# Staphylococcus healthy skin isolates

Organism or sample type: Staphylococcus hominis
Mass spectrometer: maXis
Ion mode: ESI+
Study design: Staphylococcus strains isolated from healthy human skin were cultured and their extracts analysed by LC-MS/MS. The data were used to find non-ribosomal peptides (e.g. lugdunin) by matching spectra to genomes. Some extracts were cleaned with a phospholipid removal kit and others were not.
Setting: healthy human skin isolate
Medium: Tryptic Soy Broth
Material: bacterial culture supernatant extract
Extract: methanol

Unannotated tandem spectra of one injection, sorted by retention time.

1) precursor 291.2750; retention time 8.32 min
     Ion m/z      int [%]
    231.0529          100

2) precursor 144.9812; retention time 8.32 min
     Ion m/z      int [%]
    121.9375           21
    121.9669           42
    144.9807          100

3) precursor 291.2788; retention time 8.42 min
     Ion m/z      int [%]
    123.0955            6
    124.0934            2
    186.8917            4
    276.2633            5
    291.2796          100

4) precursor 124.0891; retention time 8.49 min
     Ion m/z      int [%]
    115.9685           17
    124.0883          100

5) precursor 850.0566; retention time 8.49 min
     Ion m/z      int [%]
    175.9752           10
    183.1482            8
    188.0950            7
    225.2310            8
    227.9327            8
    243.0486            8
    301.0807            7
    307.2664            7
    328.9649            8
    375.1678            8
    431.9502           14
    479.9702            8
    543.9847           11
    551.4471           14
    551.5101           11
    675.9901           15
    676.9976            8
    682.9877            7
    808.0013          100
    809.0234           26
    809.9933           10
    850.0500           72

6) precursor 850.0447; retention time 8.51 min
     Ion m/z      int [%]
    227.9222           10
    228.9022           12
    230.1566           11
    236.9646           11
    296.9641           10
    302.1263            9
    311.8646           12
    316.9183           11
    421.2533           14
    550.8187           12
    551.4991           35
    552.4103           10
    552.5225           22
    563.9877           10
    578.4077            9
    651.0250            9
    657.9766           13
    675.9758           17
    808.0045          100
    808.9589           20
    809.0294           17
    850.0436           83

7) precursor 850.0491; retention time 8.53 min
     Ion m/z      int [%]
    107.9739            8
    236.9697           19
    284.1000            9
    299.9221           12
    320.9252           14
    342.9372           11
    366.9503            7
    456.9880            7
    469.9428           10
    471.9529           17
    551.5029           11
    552.5300            7
    559.5157            8
    581.9833            8
    652.7418            8
    675.9897           20
    808.0026          100
    808.7819            9
    808.8965            8
    809.0127            9
    810.0270            9
    850.0438           40

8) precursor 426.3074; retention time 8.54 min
     Ion m/z      int [%]
     84.0834           12
     85.0647            9
     85.1052           13
     97.1001           21
    109.0870            7
    109.1051           15
    111.1211           29
    123.1224           16
    129.0952           13
    137.1236           10
    143.1412            8
    151.1534            9
    167.1216            9
    182.0820            8
    207.2159           12
    254.2550            8
    283.1088           16
    299.2639           18
    301.1116          100
    302.1223           11
    327.2907           21
    328.2921           17

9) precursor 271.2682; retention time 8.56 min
     Ion m/z      int [%]
     95.0514           96
    103.0772          100
    118.0882           97
    121.1038           78
    135.1073           57
    173.1559           68
    253.1340           68

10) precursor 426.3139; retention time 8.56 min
     Ion m/z      int [%]
     81.0725           10
     83.0911            8
     95.0637            9
     95.0888           12
     97.1073           13
    109.1011           10
    153.1580            9
    179.1781           10
    225.2220           18
    235.2366           13
    253.2506           12
    272.2707            9
    283.0637           11
    283.0875           13
    283.1061           12
    284.0856           24
    299.2584           40
    301.0692            8
    301.1193          100
    302.1247           14
    327.2862           12
    343.2966            8

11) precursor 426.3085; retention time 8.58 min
     Ion m/z      int [%]
     95.0827           35
     97.1039            9
    109.1037           21
    111.1211           14
    123.1152           11
    125.1282           10
    133.0767            8
    147.1052            7
    179.1595            9
    207.2087            9
    225.2160           13
    226.2154            6
    254.2349            8
    266.0766           17
    299.2565           14
    301.1167          100
    302.1185           16
    316.8210           11
    327.2894           10
    328.3022            9
    341.2262            6
    374.9813            7

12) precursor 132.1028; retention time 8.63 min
     Ion m/z      int [%]
     86.0985           36
    132.1031          100

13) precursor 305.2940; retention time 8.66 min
     Ion m/z      int [%]
    109.0644           77
    174.0076           83
    191.1295          100
    253.0907           59
    262.8360           66
    265.7809           30

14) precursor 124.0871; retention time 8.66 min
     Ion m/z      int [%]
    105.9558            4
    124.0853          100

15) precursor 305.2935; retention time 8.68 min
     Ion m/z      int [%]
    167.9923           26
    184.4514           26
    216.8758           19
    305.2906          100

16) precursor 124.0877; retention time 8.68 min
     Ion m/z      int [%]
    123.0889           18
    123.9978            3
    124.0568           14
    124.0870          100

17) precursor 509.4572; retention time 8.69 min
     Ion m/z      int [%]
    102.0951            6
    123.1175           25
    130.1037           18
    137.1409           19
    195.1219           16
    240.2635           16
    279.2928           11
    300.0571           14
    421.4335           13
    457.2489           13
    493.2496           13
    504.4617            7
    509.4559          100

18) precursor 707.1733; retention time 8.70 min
     Ion m/z      int [%]
    177.1498           21
    223.0602           50
    224.0591           24
    225.0609           20
    239.0949           20
    269.0065           26
    285.9985           27
    287.0143           25
    299.0617           32
    300.0572           22
    355.0569           41
    356.0547           20
    357.0638           33
    371.0821           53
    372.1049           23
    373.0833           30
    373.1197           21
    391.1222           20
    431.0892           23
    519.1302           31
    705.1965           30
    707.1649          100

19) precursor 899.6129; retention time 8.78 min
     Ion m/z      int [%]
    165.1597            3
    171.0863            4
    203.1236            7
    205.1192            4
    219.1746          100
    220.1791           16
    235.1246            4
    259.1689            5
    261.1765            4
    288.1761            4
    332.2522            3
    340.2305            4
    563.5152            3
    657.3778            3
    681.4180            5
    808.5237            3
    866.6120            3
    879.6432            4
    897.6141            8
    899.6015          100

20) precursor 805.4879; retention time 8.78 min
     Ion m/z      int [%]
    163.1061           26
    164.1171           21
    219.1772           17
    299.2651           16
    361.2763           18
    385.1928           16
    389.2535           18
    406.2631           25
    415.1740           57
    471.2532           29
    527.3060          100
    529.3295           18
    581.2417           18
    619.2434           24
    619.2804           16
    637.2910           24
    638.2833           20
    693.3035           16
    693.3591           20
    731.4188           27
    732.4437           19
    803.5549           24

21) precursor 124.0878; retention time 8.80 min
     Ion m/z      int [%]
    123.9630            9
    124.0545           10
    124.0848          100

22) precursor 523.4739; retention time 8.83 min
     Ion m/z      int [%]
     95.0842            7
     96.0859            5
     99.0631            6
    124.0937            5
    125.1311            3
    137.1368           10
    165.1659            4
    277.2992            5
    285.2912            3
    378.4276            3
    482.3941            4
    504.5042            3
    520.4024            2
    521.1521            3
    521.4461            4
    523.4766          100

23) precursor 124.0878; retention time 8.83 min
     Ion m/z      int [%]
    115.9630            9
    124.0853          100

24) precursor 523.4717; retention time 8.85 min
     Ion m/z      int [%]
     99.0775            4
    110.0831            3
    111.1158            7
    123.1151            6
    139.1550            4
    151.0704            3
    190.9079            3
    207.2004            4
    223.0467            4
    224.0017            4
    225.2171            4
    226.2240            3
    310.3246            2
    320.2648            4
    320.3079            3
    329.0831            4
    332.0921            2
    375.2444            4
    487.3552            3
    507.2128            3
    521.2992            7
    523.4699          100

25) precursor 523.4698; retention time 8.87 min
     Ion m/z      int [%]
     85.1041          100
     95.0879           98
    109.0808           89
    109.1001           49
    149.0585           51
    149.1333           51
    162.0458           38
    189.1672           82
    190.9014           53
    239.1761           68
    262.8388           43
    272.2197           34
    290.8309           50
    316.3952           28
    378.3346           52
    506.5301           47
    520.5432           39
    521.2908           19

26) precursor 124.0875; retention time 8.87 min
     Ion m/z      int [%]
    105.9531            3
    124.0877          100

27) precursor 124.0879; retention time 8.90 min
     Ion m/z      int [%]
    105.9557            6
    124.0869          100

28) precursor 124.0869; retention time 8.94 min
     Ion m/z      int [%]
    107.0616           11
    124.0894          100

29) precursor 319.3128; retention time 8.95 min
     Ion m/z      int [%]
     94.0741            8
    123.0924           11
    227.0470            6
    236.0465            6
    261.0946            7
    272.0301            4
    304.2853            8
    317.1155           14
    319.3104          100

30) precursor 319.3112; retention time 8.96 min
     Ion m/z      int [%]
    317.1203            8
    319.3066          100

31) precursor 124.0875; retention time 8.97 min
     Ion m/z      int [%]
    123.0841           11
    124.0387            7
    124.0869          100
    124.1507            3

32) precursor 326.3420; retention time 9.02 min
     Ion m/z      int [%]
    233.8965           73
    307.2531          100

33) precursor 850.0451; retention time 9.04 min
     Ion m/z      int [%]
    161.0221            7
    189.1017           12
    190.1017            8
    245.9337            9
    285.9780            8
    297.9380            6
    302.1162            7
    339.9479           14
    349.2556            7
    451.9547            9
    537.4866            9
    551.5093           15
    552.2730            8
    656.9709            8
    675.9240            8
    675.9733           11
    685.4496           11
    807.9033           20
    808.0070          100
    808.9939           17
    809.9866           11
    850.0530           40

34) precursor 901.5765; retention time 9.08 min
     Ion m/z      int [%]
     97.0266            7
    235.2151            6
    241.1394            5
    274.2165            7
    285.2375            8
    286.2542            7
    299.2643            7
    300.2888            7
    313.2787            7
    341.2868            7
    538.4699            7
    538.5102            8
    556.4971            9
    633.3398            6
    645.3255            6
    645.3719           12
    659.3248            7
    659.3605            6
    686.4562            6
    897.6332            8
    899.5078            7
    901.5856          100

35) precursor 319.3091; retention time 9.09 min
     Ion m/z      int [%]
    123.0926           96
    291.2478           48
    317.1078          100

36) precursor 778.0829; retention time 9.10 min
     Ion m/z      int [%]
    223.0679           18
    285.0096           36
    297.0763           18
    299.0639           31
    355.0609           49
    356.0623           14
    359.0361           17
    371.1001           46
    372.0971           30
    373.1076           17
    429.0898           33
    439.2046           16
    445.1235           33
    561.9737           17
    607.3934           14
    663.4728           35
    693.9774          100
    694.9899           18
    735.9954           27
    736.0557           20
    737.0369           21
    778.0915           28

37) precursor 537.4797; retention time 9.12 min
     Ion m/z      int [%]
    109.1050            3
    111.1147            3
    123.1125            2
    125.1277            3
    240.2115            2
    282.2875            5
    283.2853            2
    299.0673            3
    299.2428            3
    299.3073            3
    341.2913            3
    356.2286            1
    385.1126            2
    421.2456            2
    422.2314            2
    430.0753            3
    444.4626            2
    535.4225            1
    537.4856          100

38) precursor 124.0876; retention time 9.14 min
     Ion m/z      int [%]
    123.0967           11
    124.0684           15
    124.0879          100

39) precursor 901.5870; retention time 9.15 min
     Ion m/z      int [%]
    299.2557            4
    300.2622            3
    313.2751            4
    314.2696            4
    315.2838            2
    341.2953            2
    347.0934            4
    365.1073            3
    405.1290            4
    537.4909            2
    538.4946            2
    556.5025            2
    617.2991            2
    645.2760            4
    645.3510           11
    646.3540            5
    659.3591            7
    660.3569            2
    660.3844            3
    687.4011            2
    897.6155            4
    901.5867          100

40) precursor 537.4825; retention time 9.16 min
     Ion m/z      int [%]
    115.1084           13
    150.0398           15
    175.0716            4
    175.1309           13
    217.1858            4
    282.2792           41
    283.1577            8
    283.2772            9
    299.2618           16
    299.3243            8
    369.9094            8
    429.3735            9
    518.5300            8
    534.5015            8
    537.4827          100

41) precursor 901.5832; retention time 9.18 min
     Ion m/z      int [%]
    234.1877            5
    299.2527           13
    300.2610            8
    301.2910            5
    313.2777            7
    314.2874            4
    347.0963            5
    363.0758            4
    365.1128            7
    483.3222            4
    538.4824            7
    539.5009            4
    563.4851            4
    631.3225            4
    645.3344           13
    646.3470           13
    659.3601            8
    660.3557            5
    661.3207            4
    731.6793            4
    897.6632            7
    901.5888          100

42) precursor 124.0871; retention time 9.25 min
     Ion m/z      int [%]
     83.0652            7
    124.0880          100

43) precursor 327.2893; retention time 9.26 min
     Ion m/z      int [%]
     95.0801          100
     95.0921           77
    174.8845           45
    235.2458           52
    238.1284           59
    261.8877           57
    263.7930           45
    271.2738           67
    275.1858           48
    279.9009           43
    280.0075           51
    310.9894           40

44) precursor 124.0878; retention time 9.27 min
     Ion m/z      int [%]
    100.3230            2
    124.0867          100

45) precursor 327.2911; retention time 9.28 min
     Ion m/z      int [%]
     95.0778            3
    185.1053            3
    227.0406            4
    233.2099            5
    252.9940            5
    273.2576            3
    279.9044            5
    288.0020            2
    327.2884          100

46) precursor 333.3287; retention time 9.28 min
     Ion m/z      int [%]
     95.0751           14
    177.1419            8
    253.1440           14
    314.2515            9
    316.1540            8
    317.2904            7
    318.3033            9
    333.3278          100

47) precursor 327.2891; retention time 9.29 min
     Ion m/z      int [%]
    110.1072            9
    137.1336            6
    138.0926           10
    154.1279            7
    167.0992            7
    180.1781            7
    202.1836            8
    226.1657            9
    235.2416            4
    261.9026            6
    267.0524            7
    270.2632            3
    310.2473            2
    327.2898          100

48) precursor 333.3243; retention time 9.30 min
     Ion m/z      int [%]
    297.1555            4
    333.3262          100

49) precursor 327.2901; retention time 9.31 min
     Ion m/z      int [%]
    167.1361            7
    179.1829           14
    195.0816           11
    241.1095           11
    242.0114           10
    261.8963           10
    277.8857            7
    289.2926            5
    327.2876          100

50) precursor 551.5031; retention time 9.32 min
     Ion m/z      int [%]
    111.1219            9
    123.0726           13
    183.1687            4
    223.0758           11
    225.2346            6
    281.1469           11
    282.2840            9
    282.9961            6
    381.1090            8
    381.2994           10
    409.7893            2
    489.3877            8
    492.3805            7
    551.5058          100

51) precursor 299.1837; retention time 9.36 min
     Ion m/z      int [%]
    207.1302            8
    222.2323           10
    253.1796           12
    297.1427           10
    297.1683            5
    297.2409           11
    299.1821          100

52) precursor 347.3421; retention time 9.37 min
     Ion m/z      int [%]
    163.1249           12
    185.1122           11
    201.1235           12
    230.9989           10
    303.1800           14
    342.4186           12
    345.3176           19
    347.3462          100

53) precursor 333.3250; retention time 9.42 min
     Ion m/z      int [%]
     80.9483            7
    281.0444            8
    315.1408            6
    331.2004            9
    333.3238          100

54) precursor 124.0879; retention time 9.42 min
     Ion m/z      int [%]
    123.0766            7
    124.0426           11
    124.0869          100

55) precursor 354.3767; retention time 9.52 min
     Ion m/z      int [%]
     80.9512           10
    190.8980            9
    265.1320            5
    285.2684            6
    309.2249            5
    313.1978            7
    324.0282            5
    334.0948           10
    336.3374            8
    337.2152           10
    352.1873            8
    354.3720          100

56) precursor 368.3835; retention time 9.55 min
     Ion m/z      int [%]
     95.0867           12
     97.0983            8
    239.2433            6
    245.1636            6
    267.0843            7
    351.1889            4
    355.0323            5
    366.1504            6
    368.3816          100

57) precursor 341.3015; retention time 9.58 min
     Ion m/z      int [%]
     95.0832           10
    177.0594            7
    281.1416            5
    285.2275            5
    339.3391            2
    341.2997          100

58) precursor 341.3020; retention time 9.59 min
     Ion m/z      int [%]
    109.1031            9
    241.0316            7
    339.3466            7
    341.3071          100

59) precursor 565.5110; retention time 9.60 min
     Ion m/z      int [%]
     81.0730           23
     95.0880           22
     97.0951            9
    109.1089            6
    165.1613            8
    255.8548            2
    267.2697           11
    282.2487            6
    299.3071            8
    310.2918            5
    311.2834           12
    328.3222            8
    333.3465            6
    402.3575           12
    560.7331            4
    563.2994            8
    563.5061            8
    565.5109          100

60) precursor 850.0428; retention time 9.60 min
     Ion m/z      int [%]
    161.0266            9
    183.1328            8
    232.1736            9
    236.9445            8
    248.9090           11
    264.9225           10
    341.9148            8
    359.9496           12
    411.9406            8
    429.0485            9
    440.9949            8
    551.4966            9
    552.0027            9
    563.9373            9
    655.9103           10
    675.9857           25
    676.9395            8
    807.9946          100
    808.0777           20
    808.8936            9
    809.0118           23
    850.0368           31

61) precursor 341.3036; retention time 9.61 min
     Ion m/z      int [%]
    267.2722            6
    286.2752            3
    339.6646            2
    341.3064          100

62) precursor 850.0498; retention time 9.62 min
     Ion m/z      int [%]
    155.0665            5
    205.9561            6
    245.9477            6
    276.9230            7
    292.9407            6
    298.9805            7
    355.0724            6
    394.2912            8
    431.9503            8
    461.9972            6
    471.9595            6
    555.4820            6
    655.9882            6
    658.4293            6
    675.9678            8
    676.0017            6
    676.0317            6
    807.8393            7
    807.9246           12
    808.0013          100
    809.0114           25
    850.0588           24

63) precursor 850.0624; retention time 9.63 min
     Ion m/z      int [%]
    194.9925           13
    203.1115           12
    227.9260           10
    232.9585            9
    238.9538           14
    245.9353           10
    248.9147            9
    275.9270            8
    299.0319           12
    319.9237            8
    339.9537           12
    348.9715            9
    355.0957           14
    357.0497           11
    411.9659           10
    583.9741            9
    675.9942           13
    765.9489            9
    792.5633           11
    807.9998          100
    809.0340           23
    850.0583           44
